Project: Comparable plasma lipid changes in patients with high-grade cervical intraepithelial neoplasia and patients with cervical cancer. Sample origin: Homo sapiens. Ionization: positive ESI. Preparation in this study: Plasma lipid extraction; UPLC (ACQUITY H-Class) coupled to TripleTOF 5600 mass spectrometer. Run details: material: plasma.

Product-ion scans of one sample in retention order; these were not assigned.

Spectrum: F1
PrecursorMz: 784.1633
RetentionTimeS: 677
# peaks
184.0731 <100>

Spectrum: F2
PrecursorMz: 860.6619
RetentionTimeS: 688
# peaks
860.6682 <80>
860.6516 <100>
787.5916 <12>

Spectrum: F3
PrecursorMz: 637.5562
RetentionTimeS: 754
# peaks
637.5585 <100>
637.5514 <85>
620.5247 <18>
602.5383 <22>
602.5279 <22>
602.5209 <26>
602.5036 <22>

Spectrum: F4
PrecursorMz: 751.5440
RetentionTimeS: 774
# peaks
751.5479 <100>
733.5223 <5>
708.5141 <5>
707.8524 <5>
706.7214 <5>
699.7897 <5>
691.4314 <5>
689.3896 <5>
689.2783 <5>
647.2692 <5>
627.5083 <5>
589.7802 <5>
543.9163 <5>

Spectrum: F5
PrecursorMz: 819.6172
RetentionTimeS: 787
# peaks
819.6212 <61>
819.6050 <100>
811.6880 <22>
811.6679 <22>
811.6437 <17>
761.6597 <26>
761.6519 <22>
761.6401 <30>
761.6323 <35>

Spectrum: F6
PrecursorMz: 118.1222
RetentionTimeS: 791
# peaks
118.1218 <100>
118.1187 <81>
100.1135 <17>
86.1003 <17>
86.0964 <52>
86.0937 <52>
72.0788 <11>
58.0775 <17>
58.0667 <17>

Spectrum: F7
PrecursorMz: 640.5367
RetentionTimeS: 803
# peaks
640.5422 <100>
640.5314 <76>
623.5035 <9>
59.0655 <5>

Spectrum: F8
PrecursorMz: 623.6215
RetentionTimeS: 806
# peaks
623.6175 <100>
621.6749 <8>
565.5621 <8>
59.0687 <8>
59.0622 <8>

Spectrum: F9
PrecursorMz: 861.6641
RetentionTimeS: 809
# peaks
861.6696 <100>
861.6613 <50>
801.3969 <4>
378.2663 <4>
203.1084 <4>

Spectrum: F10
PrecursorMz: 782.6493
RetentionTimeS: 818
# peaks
782.6600 <100>
782.6521 <70>
764.6534 <17>
764.6378 <30>
764.6261 <34>
764.6183 <17>
764.6105 <8>
620.6041 <13>
602.5818 <13>

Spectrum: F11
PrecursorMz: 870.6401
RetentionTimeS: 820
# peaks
870.6498 <89>
870.6373 <100>
870.6290 <100>
473.8655 <10>

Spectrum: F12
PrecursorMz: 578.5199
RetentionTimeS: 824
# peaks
578.5249 <100>
578.5114 <95>
526.3198 <4>
422.3398 <4>
392.1950 <4>
383.3199 <4>
349.0940 <4>
88.1163 <4>
